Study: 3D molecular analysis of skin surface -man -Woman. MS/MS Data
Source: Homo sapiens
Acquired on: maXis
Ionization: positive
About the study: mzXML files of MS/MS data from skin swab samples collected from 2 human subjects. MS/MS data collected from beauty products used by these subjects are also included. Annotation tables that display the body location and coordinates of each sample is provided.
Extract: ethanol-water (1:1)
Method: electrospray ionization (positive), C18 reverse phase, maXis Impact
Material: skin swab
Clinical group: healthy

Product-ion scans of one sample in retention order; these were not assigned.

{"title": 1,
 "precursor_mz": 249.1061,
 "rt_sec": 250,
 "mzs": [82.0254,135.0536,138.8431,162.0778,189.0937,189.1402,207.1018,207.1333,219.0650,227.2531,228.1090,234.0934],
 "intensities": [19,88,73,38,100,77,77,87,96,69,25,67]}

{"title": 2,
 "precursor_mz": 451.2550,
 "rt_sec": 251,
 "mzs": [129.0637,131.0293,162.9837,165.0893,224.0867,241.8246,245.1290,265.0733,279.1108,293.0571,310.0956,352.1078,353.2067,361.2078,389.2437,405.2537,414.2380,417.2208,435.2305,449.2174,449.2502,449.3359],
 "intensities": [32,25,28,27,35,26,27,25,27,26,24,30,24,29,28,37,24,30,27,43,100,26]}

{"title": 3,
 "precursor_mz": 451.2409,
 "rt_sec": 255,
 "mzs": [125.0956,174.1087,189.1237,235.0937,238.8962,253.1366,267.1642,269.1524,281.9042,290.2121,307.1514,330.3990,336.1216,337.2026,341.0585,387.2591,399.1384,417.2939,418.6774,434.2434,449.2453,449.2822],
 "intensities": [10,12,11,11,10,10,13,10,14,12,10,11,12,14,12,11,13,11,12,11,100,20]}

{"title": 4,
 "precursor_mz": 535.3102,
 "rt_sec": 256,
 "mzs": [164.1112,173.1357,223.0986,243.1696,246.0678,247.1399,249.1528,266.0819,293.2171,299.1911,328.8595,349.1447,450.7755,461.2053,468.1559,479.2455,497.1256,517.2672,523.1614,532.5172,533.2770,535.3145],
 "intensities": [40,43,51,55,42,46,40,40,45,41,45,49,53,41,46,41,44,44,42,52,95,100]}

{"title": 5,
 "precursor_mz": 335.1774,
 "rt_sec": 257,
 "mzs": [116.0633,145.0318,151.8896,152.0614,154.0559,166.1036,213.1722,241.0237,265.1382,273.1378,277.1425,279.8762,283.0752,288.1036,290.0800,294.0290,315.1633,322.1483,332.8784,333.1782,333.1917,333.2069],
 "intensities": [50,51,51,62,54,58,53,57,46,51,66,62,50,46,47,57,57,54,46,100,55,58]}

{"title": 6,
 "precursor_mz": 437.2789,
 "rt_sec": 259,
 "mzs": [109.0619,121.0235,139.0732,163.9941,165.0843,181.0470,210.1146,220.1181,233.1568,248.0641,251.1237,277.1592,281.1097,283.1188,299.1571,300.1183,355.2072,403.8128,405.2219,434.7406,435.2294,435.2662],
 "intensities": [27,25,27,27,28,25,23,23,26,26,23,31,25,31,25,23,26,26,23,27,99,100]}

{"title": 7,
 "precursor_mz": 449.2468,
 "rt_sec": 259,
 "mzs": [115.1133,149.0260,232.1370,251.1110,252.1340,259.1565,261.1271,293.1255,295.1565,333.1255,339.1025,352.2052,373.2259,386.2122,391.2059,418.6656,431.2074,431.2321,433.2272,442.7158,447.2469,449.2486],
 "intensities": [18,23,19,19,19,18,17,20,18,19,25,20,18,24,18,22,26,23,24,23,35,100]}

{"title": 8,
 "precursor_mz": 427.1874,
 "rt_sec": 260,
 "mzs": [76.9666,120.0793,163.0396,209.0772,233.1599,235.0480,267.1492,274.0497,285.7302,291.0809,307.1202,310.2008,311.2183,327.2172,343.1571,346.1723,369.1074,408.6787,423.4315,425.1703,425.2135,427.1931],
 "intensities": [26,26,24,21,20,20,19,20,28,19,24,22,20,21,22,21,21,31,20,36,85,100]}

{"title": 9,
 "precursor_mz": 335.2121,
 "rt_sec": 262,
 "mzs": [111.0745,111.9933,136.0524,166.8920,172.1969,175.1108,187.0383,206.1919,225.1129,243.1108,247.1807,256.1189,257.2254,269.0937,275.1282,277.1700,278.1871,318.2094,331.0542,333.1651,333.2021,335.2159],
 "intensities": [21,19,19,17,24,20,22,21,21,24,18,15,21,29,16,18,20,15,18,30,32,100]}

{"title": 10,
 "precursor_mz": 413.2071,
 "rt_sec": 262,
 "mzs": [110.9741,143.0896,153.0570,155.0753,162.0651,169.0770,234.1395,257.1520,259.1667,265.1219,279.7762,298.0116,315.6758,339.1573,365.0157,377.2392,377.2740,381.1187,396.2331,397.2123,411.2241,411.2700],
 "intensities": [36,32,35,31,35,30,38,32,36,31,35,35,35,31,33,35,31,33,31,38,100,65]}

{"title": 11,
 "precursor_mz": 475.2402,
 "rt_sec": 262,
 "mzs": [122.0349,156.9074,165.0202,189.0909,191.0997,221.9170,234.0634,247.0962,247.7348,249.1449,255.1292,263.9144,281.1128,307.1166,390.2457,401.1850,433.1564,441.2610,457.2431,473.2016,473.2443,473.2934],
 "intensities": [49,43,50,42,44,46,48,44,45,100,57,49,44,44,44,48,43,45,66,67,44,48]}

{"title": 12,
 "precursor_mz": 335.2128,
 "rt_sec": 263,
 "mzs": [77.1116,101.0019,134.0239,167.0694,178.8947,187.9103,193.0830,193.1217,209.1519,213.0529,219.0590,221.0727,248.8230,273.1475,275.1611,279.9992,293.1047,295.0604,297.1874,333.1215,333.1554,333.2066],
 "intensities": [48,49,52,39,49,54,38,38,31,42,47,37,49,33,34,51,41,47,37,58,40,100]}

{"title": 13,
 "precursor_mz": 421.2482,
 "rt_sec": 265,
 "mzs": [147.1245,150.1504,165.0892,168.9035,206.0889,209.0856,211.1340,212.8292,219.1149,245.1102,258.9359,313.1257,319.2431,337.1075,350.2202,354.2021,397.2081,403.1765,403.2964,412.1016,419.1521,419.2405],
 "intensities": [21,18,20,17,19,23,17,17,17,19,18,17,18,17,17,22,17,20,24,18,16,100]}

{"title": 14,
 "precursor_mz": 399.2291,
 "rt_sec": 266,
 "mzs": [93.0718,95.0494,109.1013,111.0811,118.9479,149.0915,151.1081,191.2097,221.1172,222.9114,225.0740,243.1201,257.0498,263.1680,279.2205,291.1351,329.1015,342.3906,352.2534,363.2076,397.3075,399.2293],
 "intensities": [33,31,28,29,26,25,28,27,28,31,26,28,27,26,34,30,28,38,28,29,27,100]}

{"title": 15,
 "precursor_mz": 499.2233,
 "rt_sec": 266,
 "mzs": [110.1036,118.9956,179.0679,193.8222,199.0779,243.1387,251.1613,261.1114,262.1028,263.1282,275.2041,289.1044,289.1687,293.1832,317.2124,326.9854,340.1991,418.1442,460.2614,475.2324,497.2401,497.2901],
 "intensities": [22,19,23,21,19,25,20,100,20,23,19,21,18,18,18,23,19,23,21,26,24,31]}

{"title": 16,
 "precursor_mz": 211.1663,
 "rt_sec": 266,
 "mzs": [95.0882,108.0850,112.9940,119.0846,129.0999,133.0970,135.1137,149.0553,150.0627,151.0273,151.1105,159.1166,165.0969,168.1388,175.1467,176.1453,178.0598,185.9891,194.1188,194.1549,208.9217,209.0802],
 "intensities": [92,44,39,55,44,45,49,100,43,25,44,34,63,32,36,39,43,15,33,15,33,36]}

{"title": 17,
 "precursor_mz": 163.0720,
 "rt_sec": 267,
 "mzs": [87.0836,92.0274,104.0654,105.0301,117.0519,134.0979,148.1114],
 "intensities": [83,100,76,93,29,100,38]}

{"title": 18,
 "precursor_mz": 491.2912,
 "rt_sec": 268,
 "mzs": [111.0791,198.8142,205.1646,223.1287,231.1283,247.0089,251.1648,261.1060,265.0898,268.8100,320.0515,326.1442,327.1485,330.3344,349.1676,373.1684,466.1563,471.2736,472.2179,482.6509,489.2321,489.3039],
 "intensities": [54,42,43,41,45,49,41,43,43,44,42,58,46,52,42,42,60,49,40,53,51,100]}

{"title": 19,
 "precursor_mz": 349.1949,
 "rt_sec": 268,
 "mzs": [123.0375,139.0451,151.0789,190.0969,191.0344,191.1026,193.1193,197.1311,205.1275,206.0522,207.1364,209.1148,228.1063,291.1253,291.1491,308.0665,331.1995,333.2020,336.0382,338.0150,347.1877,349.1992],
 "intensities": [23,18,28,28,27,21,23,25,21,21,24,22,19,25,24,25,21,22,27,30,68,100]}

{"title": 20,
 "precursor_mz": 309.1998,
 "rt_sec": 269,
 "mzs": [95.0497,125.0950,135.0446,141.0662,179.1055,203.0861,209.1409,209.1611,218.1768,231.1709,258.8630,259.8599,261.1030,262.1235,265.2003,275.2056,291.1494,291.2105,294.1184,307.1615,307.1841,309.2040],
 "intensities": [20,19,20,18,31,25,18,18,19,21,18,35,22,19,22,25,23,26,29,28,19,100]}

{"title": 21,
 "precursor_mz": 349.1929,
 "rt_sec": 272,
 "mzs": [109.0659,123.0416,159.1215,169.0172,175.1106,195.0960,205.1555,209.1114,213.0557,221.1229,223.0955,237.0844,260.1992,269.1848,275.2038,303.1944,304.1725,307.2489,313.1767,338.1679,347.1774,347.2096],
 "intensities": [100,50,49,33,49,45,44,46,43,41,43,33,37,34,35,49,43,48,34,52,34,44]}

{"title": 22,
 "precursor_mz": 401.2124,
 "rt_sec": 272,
 "mzs": [95.0513,125.0589,136.0383,159.1215,161.0527,212.1300,227.1196,233.1414,257.1166,278.0939,284.9969,290.2152,305.1591,331.2205,340.1143,364.1754,381.2427,383.2065,385.2639,399.1262,399.2693,401.2082],
 "intensities": [37,21,25,26,21,23,25,20,22,26,21,30,24,22,21,20,38,54,21,23,21,100]}

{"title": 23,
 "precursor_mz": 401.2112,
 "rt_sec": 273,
 "mzs": [123.1189,133.1060,143.1108,145.0627,158.0877,171.1063,177.0492,183.0743,209.1086,214.1087,227.1272,285.1447,291.1654,296.2923,315.9797,321.0807,327.0859,363.2568,383.2311,385.2560,393.1563,401.2124],
 "intensities": [35,22,28,26,35,23,23,25,30,32,25,30,32,36,27,23,33,24,25,30,24,100]}

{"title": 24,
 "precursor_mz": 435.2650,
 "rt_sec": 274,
 "mzs": [94.0391,140.8909,195.0876,211.0674,231.1296,232.9439,233.1475,258.1069,263.1000,303.0350,335.1782,339.6740,347.2096,361.2112,401.2070,401.2337,404.0721,406.6729,409.0767,433.2151,433.2551,435.2700],
 "intensities": [9,11,12,11,11,11,11,13,10,10,11,11,11,13,12,10,10,11,10,30,33,100]}

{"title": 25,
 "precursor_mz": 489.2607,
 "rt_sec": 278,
 "mzs": [123.1191,138.1054,155.0902,182.8376,227.1331,233.1112,238.8962,248.1423,249.1535,254.1415,261.1075,352.1713,373.1564,389.2319,431.1952,437.1506,443.8595,451.2661,471.2643,472.2544,486.3923,487.2430],
 "intensities": [54,76,68,59,63,65,56,54,59,62,76,70,56,57,56,63,54,55,100,79,57,85]}

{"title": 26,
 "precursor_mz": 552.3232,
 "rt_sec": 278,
 "mzs": [74.9096,213.9633,227.1571,235.1212,249.0555,269.1688,275.0753,278.1838,299.1999,315.1385,335.1888,338.1171,379.2172,380.1751,394.6539,435.2301,532.3292,533.3643,535.2736,549.3127,550.3097,550.3411],
 "intensities": [50,44,43,43,41,41,40,47,40,41,66,39,41,42,47,45,43,42,57,66,100,60]}

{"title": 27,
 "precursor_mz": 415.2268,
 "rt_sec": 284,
 "mzs": [95.0825,121.1001,125.0992,157.0971,167.0772,170.0178,171.0991,181.0470,219.0563,246.1399,249.1404,250.1491,258.1713,263.0907,281.0796,287.1114,355.8977,365.1794,396.2135,397.2218,413.2452,415.2275],
 "intensities": [25,23,28,23,23,26,25,22,26,22,20,23,26,20,22,21,27,22,28,37,24,100]}

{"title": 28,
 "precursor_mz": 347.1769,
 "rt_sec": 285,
 "mzs": [145.0941,163.0752,165.1175,167.0721,192.0640,199.1398,219.1005,233.1205,235.1335,247.2027,249.0965,265.1479,307.2569,311.2526,313.2301,339.1281,345.1345,345.1660,345.2008,345.2731],
 "intensities": [76,60,70,100,86,90,66,84,64,48,78,86,84,62,64,96,60,76,88,80]}

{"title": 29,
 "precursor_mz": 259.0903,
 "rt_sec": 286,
 "mzs": [74.8890,115.0748,126.1030,139.0075,149.0989,153.0202,167.1416,177.0972,200.1551,227.0823,232.0521,234.0727,236.1005,238.0082,239.0103,240.2026,241.1382,243.8160,245.0669,248.1017,254.1100,257.1490],
 "intensities": [55,52,79,84,62,59,100,64,48,53,88,86,69,93,69,67,79,84,59,62,79,78]}

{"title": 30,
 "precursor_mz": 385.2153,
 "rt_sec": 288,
 "mzs": [109.1014,139.0802,147.0475,149.0989,156.1133,207.1306,209.0457,227.1264,259.0964,265.1124,267.0962,272.0339,307.1937,329.2029,331.1994,344.1203,368.2516,369.1401,369.2262,383.2086,383.2436,385.2157],
 "intensities": [34,36,32,32,33,46,35,48,39,37,38,34,39,43,34,34,31,50,42,42,33,100]}

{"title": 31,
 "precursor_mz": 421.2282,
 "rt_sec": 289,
 "mzs": [89.9239,121.1022,157.1045,176.0788,185.0863,217.1485,235.0968,249.0869,251.1582,265.1413,271.0661,293.1661,300.1698,328.9174,332.9219,376.2309,384.0034,395.1206,402.2542,419.2221,419.2765,421.2231],
 "intensities": [31,41,36,35,30,32,31,31,39,30,35,33,30,37,38,34,30,34,32,100,34,35]}

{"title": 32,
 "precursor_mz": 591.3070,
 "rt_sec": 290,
 "mzs": [126.9850,130.0400,133.1038,145.1060,161.0607,199.0666,228.1090,257.1168,295.1537,361.2077,365.1487,366.1230,384.4012,391.1740,407.2116,429.2052,447.2379,473.6672,564.3259,577.2933,589.1852,589.3074],
 "intensities": [53,52,65,58,65,54,66,54,66,70,52,48,61,60,48,53,61,52,64,69,92,100]}

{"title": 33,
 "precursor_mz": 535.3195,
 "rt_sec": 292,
 "mzs": [125.0569,131.0316,132.0223,132.0909,159.1217,213.0706,238.7610,246.1430,268.9175,287.1147,309.1362,316.0616,425.2439,431.3194,477.1916,497.2498,503.3406,515.3474,517.3076,533.2471,533.3127,535.3212],
 "intensities": [28,23,22,23,24,29,23,24,23,22,24,27,25,26,22,23,25,25,31,25,64,100]}

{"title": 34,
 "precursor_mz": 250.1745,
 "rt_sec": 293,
 "mzs": [97.9135,143.1111,147.0812,165.1277,191.0997,196.9606,204.0825,209.0600,233.0719,234.1457,235.1640,248.1395,250.1774],
 "intensities": [10,12,12,7,5,9,8,7,9,9,7,10,100]}

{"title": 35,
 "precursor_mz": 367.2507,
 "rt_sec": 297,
 "mzs": [101.1400,131.0156,143.0515,169.0795,222.1335,226.2251,237.1459,243.0953,247.1274,255.0243,255.8259,277.1755,281.9911,294.9443,334.2014,347.0208,347.2210,352.2236,353.2441,365.1366,365.1874,367.2539],
 "intensities": [12,10,11,13,11,10,10,10,9,9,11,11,9,13,13,14,10,11,10,100,11,94]}

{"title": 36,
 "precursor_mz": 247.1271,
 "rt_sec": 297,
 "mzs": [98.1283,116.8386,135.0504,137.1340,179.9959,189.8196,207.1390,208.1084,210.1347,217.1221,227.0011,231.1735,232.1368,245.1033,245.1633,247.1307],
 "intensities": [25,4,26,24,32,27,24,31,34,22,20,25,23,13,27,100]}

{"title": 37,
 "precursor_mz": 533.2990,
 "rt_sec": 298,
 "mzs": [123.0506,149.0915,149.1401,193.1218,228.0940,249.1497,252.1685,261.1153,279.1174,285.1047,289.1924,291.1046,305.1490,337.1115,396.2331,403.2968,433.2642,477.7219,489.4826,515.2974,517.3009,531.3438],
 "intensities": [74,74,76,72,85,74,76,81,79,74,76,76,100,90,79,93,74,88,79,78,74,100]}

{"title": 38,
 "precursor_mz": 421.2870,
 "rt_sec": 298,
 "mzs": [153.0471,162.0955,179.0039,195.0767,208.0796,245.1944,263.0259,271.2200,307.1758,314.9123,315.1455,323.1082,332.2176,363.2115,365.1639,380.6603,383.8239,399.1186,401.2307,419.2090,419.2400,419.2796],
 "intensities": [38,41,32,42,39,31,34,38,46,34,40,37,32,34,40,41,32,37,33,41,100,33]}

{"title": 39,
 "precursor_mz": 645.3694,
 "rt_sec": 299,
 "mzs": [97.1017,181.0471,197.1141,272.0959,307.2421,321.1237,332.1813,333.2015,341.1725,358.0748,365.1325,373.2140,391.2055,401.2288,478.2570,493.2591,607.3679,609.2923,622.3365,632.2516,643.2440,643.3173],
 "intensities": [61,69,75,61,100,65,62,72,66,76,93,73,65,61,61,62,65,65,66,83,63,94]}

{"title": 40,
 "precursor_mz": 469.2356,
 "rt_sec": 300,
 "mzs": [101.0619,107.0879,147.0739,153.0988,181.1218,182.1008,188.1041,221.1437,223.1194,233.0868,240.1591,243.1262,267.1609,282.1448,315.0819,317.1591,354.1685,397.1844,449.2133,454.3238,464.1337,467.2787],
 "intensities": [81,93,70,70,74,82,82,88,70,74,72,93,70,84,82,75,82,91,79,74,72,100]}

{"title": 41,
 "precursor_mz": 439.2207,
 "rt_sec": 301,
 "mzs": [119.0838,167.0695,173.0808,183.0611,205.0732,236.1846,240.1315,271.1645,286.1341,287.0708,294.8043,320.1367,325.1669,337.1809,394.6856,415.1906,419.2480,436.2854,437.1799,437.2159,437.2443,437.2803],
 "intensities": [55,55,64,55,59,61,68,53,59,64,56,75,61,61,53,77,57,56,61,63,100,56]}

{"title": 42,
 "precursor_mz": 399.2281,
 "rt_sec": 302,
 "mzs": [123.0396,137.0921,189.1101,211.1024,211.1341,212.1389,219.0680,227.1323,231.0767,232.1884,243.1543,245.1477,252.2034,265.2030,265.9880,269.1671,270.2443,293.1015,315.6618,347.1804,363.2545,388.8905],
 "intensities": [56,55,59,83,70,56,66,98,70,75,56,62,56,100,75,59,67,75,92,61,64,62]}

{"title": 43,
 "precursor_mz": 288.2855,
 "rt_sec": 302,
 "mzs": [99.0355,106.0955,130.0766,135.0515,155.1103,161.0231,188.1973,197.1200,203.1994,211.1055,222.1012,229.0753,241.2332,263.1006,266.0694,269.1822,269.8684,270.2134,286.2906],
 "intensities": [43,71,98,62,43,71,79,84,64,57,90,48,100,78,66,53,41,66,67]}

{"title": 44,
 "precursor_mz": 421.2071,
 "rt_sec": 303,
 "mzs": [143.1064,178.1132,214.1296,216.1088,223.1703,228.1364,246.1338,269.1234,278.9948,294.2103,370.1372,373.2184,388.1926,412.1997,414.2102,419.1629,419.2026,419.2115,419.2417,419.3340,419.3684,419.4522],
 "intensities": [22,21,23,26,22,24,25,25,26,22,22,26,31,26,29,22,28,22,100,25,26,27]}

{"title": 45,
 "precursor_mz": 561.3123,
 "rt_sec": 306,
 "mzs": [123.0815,135.0860,229.1172,245.0699,249.0775,260.0936,267.1990,274.1222,342.2396,358.4140,359.2061,373.1793,387.2126,409.2704,421.2391,425.1739,484.1339,494.1527,541.3448,543.2805,544.2770,559.3246],
 "intensities": [91,70,70,70,74,79,83,71,83,95,70,91,77,70,74,100,83,80,80,70,95,100]}

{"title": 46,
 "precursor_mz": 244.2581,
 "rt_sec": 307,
 "mzs": [84.0075,125.0969,135.0524,163.1057,206.1605,223.1314,225.1427,242.0475,244.2619],
 "intensities": [3,35,28,30,33,22,11,33,100]}

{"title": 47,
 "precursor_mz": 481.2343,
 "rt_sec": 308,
 "mzs": [121.0694,153.0545,160.0268,165.1251,211.0850,212.1244,217.0371,237.1153,253.0923,288.9759,291.1794,298.1732,345.2361,347.1803,361.2419,367.2477,384.1127,439.2589,449.2811,451.2492,463.2561,481.2345],
 "intensities": [41,50,42,47,33,37,35,38,47,39,35,35,33,44,36,35,39,47,34,42,35,100]}

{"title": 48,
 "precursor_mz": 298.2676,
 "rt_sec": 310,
 "mzs": [105.0686,109.1013,111.0810,113.1400,119.0803,153.0520,170.9949,189.0635,197.1867,200.2365,213.0791,228.1270,251.2432,257.2508,258.2510,262.2517,263.2217,269.2568,278.2435,280.2652,281.2696,296.1624],
 "intensities": [14,14,16,19,14,16,23,18,16,17,19,15,18,21,15,25,22,15,14,100,20,16]}

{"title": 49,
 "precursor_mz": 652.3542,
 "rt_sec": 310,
 "mzs": [141.0918,171.1380,280.2607,281.2696,304.8987,316.2800,334.2956,335.2194,337.1065,338.2652,339.2158,339.2695,385.1821,425.1983,460.1801,534.7564,558.2900,617.3762,641.7962,649.3546,650.3689,652.3592],
 "intensities": [8,8,17,8,9,12,8,12,15,100,17,18,8,8,8,8,8,9,8,12,9,43]}

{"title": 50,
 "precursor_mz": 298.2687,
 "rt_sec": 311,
 "mzs": [109.0991,112.0754,122.0589,124.0482,135.0511,135.0812,141.1154,147.1124,233.1687,250.2512,257.2430,260.2312,262.2451,263.2284,265.0730,268.2614,278.2449,280.2605,280.2962,281.1692,281.2637,282.2717],
 "intensities": [13,13,12,14,11,11,13,11,12,12,15,10,12,14,13,13,22,100,14,10,26,10]}

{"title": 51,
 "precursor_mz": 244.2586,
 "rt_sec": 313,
 "mzs": [116.0332,128.1112,135.0535,137.0617,149.0549,158.9233,161.1314,168.1929,169.0898,171.1172,189.1592,198.9879,219.1739,227.2050,242.1217],
 "intensities": [70,55,54,82,66,79,18,80,50,100,70,57,73,87,89]}

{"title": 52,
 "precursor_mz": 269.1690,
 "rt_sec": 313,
 "mzs": [93.0708,126.1475,133.9271,139.1105,141.0894,195.1767,205.1642,217.1865,223.1327,224.1224,225.1814,227.1000,245.0105,250.1748,251.1927,267.1153,267.1549,267.1934],
 "intensities": [28,29,20,26,26,15,34,37,27,17,27,7,35,47,27,28,100,6]}

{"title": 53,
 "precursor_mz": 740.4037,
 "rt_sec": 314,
 "mzs": [167.1130,200.0900,365.1295,371.2170,455.2744,477.3735,496.6951,523.6894,537.2860,545.7480,597.3536,634.2247,668.8086,673.3568,674.3745,674.8859,675.3669,731.9757,737.3901,737.8733,738.3774,738.4290],
 "intensities": [43,46,44,44,44,44,44,47,48,46,58,44,52,44,100,49,45,48,71,52,71,58]}

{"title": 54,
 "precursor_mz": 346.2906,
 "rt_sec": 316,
 "mzs": [121.8810,124.9967,160.0846,163.0827,170.8621,171.1016,196.9073,223.1194,226.2190,227.1985,228.2056,229.1171,240.2362,265.0051,269.2046,306.9944,309.2024,327.2157,334.6599,339.1351,343.9390,346.2946],
 "intensities": [5,7,6,7,7,7,7,5,5,48,12,6,7,7,6,6,6,6,7,6,6,100]}

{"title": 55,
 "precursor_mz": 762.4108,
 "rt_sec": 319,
 "mzs": [135.0905,149.0646,153.0888,265.1394,316.0788,418.1601,421.2263,423.2426,444.1694,462.2273,477.2082,484.2823,584.7340,691.4025,696.3045,696.4096,735.0861,741.3971,751.9426,758.4570,759.4182,759.5607],
 "intensities": [61,63,66,75,76,58,68,61,67,59,80,63,61,67,62,64,59,57,100,63,62,59]}

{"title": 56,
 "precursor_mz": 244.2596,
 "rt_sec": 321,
 "mzs": [136.0619,142.9803,190.7755,194.1358,219.0507,227.0615,233.0144,242.0851],
 "intensities": [75,83,100,87,70,49,60,83]}

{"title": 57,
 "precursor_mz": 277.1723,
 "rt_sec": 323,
 "mzs": [104.9688,120.9271,129.0886,171.1174,183.1015,193.9720,197.0276,211.2112,221.1529,226.2073,235.1275,235.1702,245.1884,257.2645,259.0996,275.1185,275.1655,275.1977,275.2801],
 "intensities": [34,33,30,34,34,38,27,48,36,34,20,31,30,100,40,30,36,35,28]}

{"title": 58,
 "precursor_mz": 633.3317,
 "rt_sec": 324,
 "mzs": [121.0233,135.0049,149.0622,177.0943,208.0020,221.1496,227.1232,228.1390,304.1622,321.9588,337.1915,373.2331,387.2388,397.2200,401.2446,413.2054,415.2313,445.2393,574.7709,591.3707,630.3061,630.4011],
 "intensities": [44,45,54,45,42,43,42,57,58,42,43,44,43,79,44,43,100,73,50,45,44,67]}

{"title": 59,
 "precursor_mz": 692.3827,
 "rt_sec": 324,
 "mzs": [97.1017,106.9169,119.0498,175.0712,215.1322,219.0914,225.1247,243.1479,244.1763,253.1048,290.1950,301.1640,346.1572,410.1645,417.2693,436.2337,437.2585,513.1351,521.1710,526.5812,690.3278,690.7277],
 "intensities": [98,75,74,79,95,88,77,100,74,91,81,75,81,79,72,98,82,72,72,89,88,84]}

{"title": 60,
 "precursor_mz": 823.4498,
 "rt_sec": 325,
 "mzs": [113.0575,137.0875,156.0833,199.1762,217.1368,231.1039,239.0594,273.1082,307.1900,316.2774,333.1872,335.2066,364.1911,383.1655,387.1928,454.1968,479.2502,620.3077,651.3315,661.7505,801.6863,803.4145],
 "intensities": [64,61,64,61,67,63,70,74,84,69,73,64,61,60,91,74,60,71,64,61,100,64]}

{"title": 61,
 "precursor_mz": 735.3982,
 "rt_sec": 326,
 "mzs": [91.0543,156.1505,299.1570,330.2870,334.1688,379.2425,401.3088,419.2113,439.2673,442.2718,459.2330,476.1659,479.2763,484.2654,512.1667,531.3058,547.2934,579.7928,675.3884,677.3761,732.4128,735.4022],
 "intensities": [24,24,25,30,21,24,25,22,21,24,24,22,21,20,19,20,23,26,20,22,22,100]}

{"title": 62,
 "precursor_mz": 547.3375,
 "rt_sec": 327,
 "mzs": [129.0705,132.0886,162.0525,195.0740,213.0473,251.1299,285.2023,343.1646,359.2419,369.2242,371.2366,375.2549,377.2470,386.2143,387.2401,388.2415,507.0850,511.3316,518.4969,529.3430,530.3336,545.3350],
 "intensities": [39,39,38,39,40,38,44,38,60,41,36,36,40,45,100,64,41,51,35,65,55,65]}

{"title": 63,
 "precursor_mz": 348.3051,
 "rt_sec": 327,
 "mzs": [95.0883,97.0175,131.0840,135.0536,159.1242,169.0822,193.0527,229.2499,235.1305,238.0910,251.0920,276.2751,292.2604,293.1628,294.2851,297.1808,304.3396,310.3166,312.2981,330.2989,331.2941,346.1724],
 "intensities": [20,34,25,28,32,21,28,19,30,25,33,30,30,28,22,21,21,21,26,100,52,59]}
